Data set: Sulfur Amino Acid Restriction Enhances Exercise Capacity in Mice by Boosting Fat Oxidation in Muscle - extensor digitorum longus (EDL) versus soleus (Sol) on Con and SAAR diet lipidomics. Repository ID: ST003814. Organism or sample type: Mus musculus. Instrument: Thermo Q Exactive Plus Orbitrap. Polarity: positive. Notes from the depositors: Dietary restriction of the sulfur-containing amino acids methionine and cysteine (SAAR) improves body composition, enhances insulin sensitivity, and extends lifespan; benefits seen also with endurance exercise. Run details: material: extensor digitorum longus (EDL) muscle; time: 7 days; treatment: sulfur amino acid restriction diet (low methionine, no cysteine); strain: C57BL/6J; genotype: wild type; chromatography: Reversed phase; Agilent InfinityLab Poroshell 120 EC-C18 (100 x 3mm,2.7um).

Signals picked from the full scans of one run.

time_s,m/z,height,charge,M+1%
476,412.248,4.6e6,1,26
478,335.125,7.9e6,1,22
478,313.143,3.8e6,1,20
479,590.426,2.6e6,1,33
480,305.247,7.6e7,1,23
480,287.237,4.0e7,1,21
480,400.342,2.3e7,1,26
480,327.229,8.7e6,1,22
480,269.226,4.8e6,1,22
480,614.484,2.6e6,1,31
480,568.340,2.3e6,1,35
482,397.331,2.2e6,1,24
483,546.400,2.4e6,1,32
486,520.340,2.8e6,1,31
487,463.356,2.8e7,1,26
487,485.338,2.6e6,1,31
487,526.293,2.3e6,1,30
489,672.526,3.1e6,1,35
489,600.468,2.1e6,1,30
490,502.374,2.0e6,1,30
493,287.237,4.9e7,1,22
493,426.357,2.6e7,1,27
493,510.275,7.0e6,1,35
493,404.352,6.8e6,1,28
493,378.336,6.7e6,1,25
493,269.226,4.9e6,1,22
493,392.352,4.2e6,1,24
493,299.200,2.9e6,1,19
493,350.305,2.8e6,1,22
493,556.442,2.7e6,1,28
497,512.416,2.9e6,1,27
497,329.211,2.8e6,-,-
497,315.195,2.5e6,1,20
499,403.232,4.2e7,1,23
499,329.159,1.2e7,1,16
499,502.337,1.1e7,1,29
499,476.322,8.7e6,1,28
499,425.214,8.6e6,1,23
499,361.222,6.7e6,1,18
499,448.290,4.5e6,1,23
499,490.337,4.1e6,1,26
499,273.097,2.2e6,1,11
499,309.278,2.2e6,1,22
501,496.340,3.7e7,1,27
501,518.322,3.0e6,1,24
503,468.389,3.1e6,1,25
504,311.294,1.9e7,1,22
507,331.190,2.3e6,1,21
510,424.363,2.5e6,1,20
513,381.336,6.4e6,1,27
513,255.210,5.4e6,1,21
513,522.355,3.9e6,1,31
513,454.425,2.0e6,1,32
514,341.305,4.2e6,1,22
514,302.219,2.9e6,1,11
514,323.198,2.2e6,1,21
518,301.216,1.4e7,-,-
518,289.252,7.4e6,1,21
520,307.263,9.8e6,1,23
524,482.405,2.1e6,1,24
527,428.373,9.0e6,1,28
527,321.240,3.1e6,1,15
527,281.190,2.7e6,1,20
531,287.237,3.3e7,1,22
531,327.229,6.5e6,1,21
531,269.226,5.0e6,1,19
532,351.206,2.0e6,1,23
532,438.379,1.9e6,-,-
534,323.175,2.3e6,1,21
538,273.221,3.1e6,1,21
540,584.474,2.4e6,1,32
547,540.447,2.6e6,1,31
550,303.232,9.7e6,1,22
550,257.226,2.3e6,1,18
551,524.371,2.1e7,1,29
551,351.326,2.8e6,1,21
554,496.421,2.4e6,1,26
557,353.341,2.0e7,1,26
558,269.099,3.1e6,1,17
558,299.200,2.0e6,1,21
561,717.614,3.1e6,1,48
564,423.383,3.4e6,1,29
570,285.221,8.8e6,1,22
570,304.227,7.8e6,1,21
570,674.463,4.0e6,1,45
570,287.200,2.4e6,1,21
570,870.549,2.4e6,1,51
571,309.182,6.0e6,1,20
571,256.263,2.8e6,1,16
574,313.216,1.1e7,1,22
574,335.198,2.4e6,1,26
576,305.247,5.4e6,1,21
581,287.237,7.4e6,1,22
582,255.211,2.2e6,1,20
585,313.273,2.1e6,1,20
588,259.242,3.4e6,1,20
589,282.279,2.3e6,1,19
590,273.221,3.4e6,1,19
590,320.258,3.1e6,1,23
596,271.205,2.8e6,1,18
597,325.213,4.2e6,1,22
599,739.703,1.9e6,1,49
600,681.650,7.7e7,1,46
600,780.754,8.4e6,1,54
600,754.739,5.2e6,1,53
600,704.630,4.7e6,1,22
600,768.755,4.6e6,1,50
603,326.305,2.2e6,1,22
604,665.597,2.1e6,1,57
606,701.619,1.9e8,1,51
606,723.600,2.8e7,1,50
607,800.723,3.1e7,1,56
607,774.708,1.4e7,1,52
607,746.676,1.2e7,1,51
607,818.734,5.2e6,1,58
607,759.671,3.7e6,1,50
607,683.608,2.3e6,1,51
609,788.723,1.1e7,1,53
609,533.279,2.7e6,1,36
610,265.252,3.9e6,1,19
610,404.294,2.1e6,1,26
611,393.372,2.1e6,1,24
613,283.263,2.7e6,1,19
614,275.236,2.2e6,1,20
617,395.388,1.4e7,1,28
617,412.414,2.7e6,1,27
617,459.265,2.7e6,1,29
621,365.222,6.7e6,1,23
635,284.294,3.0e6,1,19
635,425.290,2.5e6,1,22
637,774.515,3.1e6,1,44
640,729.650,4.1e6,1,53
651,310.310,4.0e6,1,22
651,790.559,3.9e6,1,47
651,381.297,2.2e6,1,19
652,474.313,6.5e6,1,30
652,332.292,3.5e6,1,20
652,573.418,2.3e6,1,42
654,723.601,2.0e7,1,50
654,401.341,2.9e6,1,27
655,344.116,1.3e7,1,19
655,366.098,5.2e6,1,18
655,271.242,2.6e6,1,21
658,838.559,6.6e6,1,51
668,529.344,3.6e6,1,32
669,354.336,4.8e6,1,23
675,338.341,7.4e6,1,22
682,360.326,1.7e7,1,26
682,437.435,8.2e6,1,31
682,454.462,4.0e6,1,30
682,433.415,2.9e6,1,29
682,447.431,2.3e6,1,32
689,391.284,8.0e7,1,26
689,490.389,1.6e7,1,34
689,413.266,1.1e7,1,26
689,478.389,8.8e6,1,31
689,436.342,5.6e6,1,27
689,803.543,4.3e6,1,49
689,279.159,4.3e6,1,20
689,798.588,2.4e6,1,56
690,464.373,1.1e7,1,33
694,371.315,5.4e6,1,21
696,379.238,4.7e6,1,24
700,338.186,4.2e6,1,21
713,439.251,3.7e6,1,20
713,390.279,2.1e6,-,-
714,338.341,9.0e7,1,25
714,675.676,8.6e6,1,51
714,321.315,2.5e6,1,22
720,697.659,2.6e6,1,43
720,642.629,2.1e6,1,42
721,360.323,6.2e7,1,24
721,331.157,2.5e6,1,12
723,723.601,3.0e7,1,48
723,413.266,5.7e6,1,25
723,964.615,3.2e6,1,61
723,969.570,2.1e6,1,64
724,704.634,2.1e6,1,21
732,637.624,3.5e6,1,40
737,678.507,4.9e6,1,40
739,657.593,1.8e7,1,47
739,756.697,4.8e6,1,50
739,679.574,3.5e6,1,46
739,744.697,2.6e6,1,47
739,730.682,2.4e6,1,51
741,366.372,7.9e6,1,26
741,728.522,3.4e6,1,44
746,487.462,3.2e6,1,37
748,388.357,2.8e7,1,28
748,475.462,6.5e6,1,33
748,461.446,5.5e6,1,32
748,479.482,4.5e6,1,35
748,496.509,4.2e6,1,36
755,704.522,1.6e7,1,43
756,802.538,3.1e6,1,48
759,934.640,6.4e6,1,61
763,683.608,4.2e6,1,50
766,766.559,2.1e6,1,49
768,728.522,3.1e6,1,42
770,928.591,2.2e6,1,54
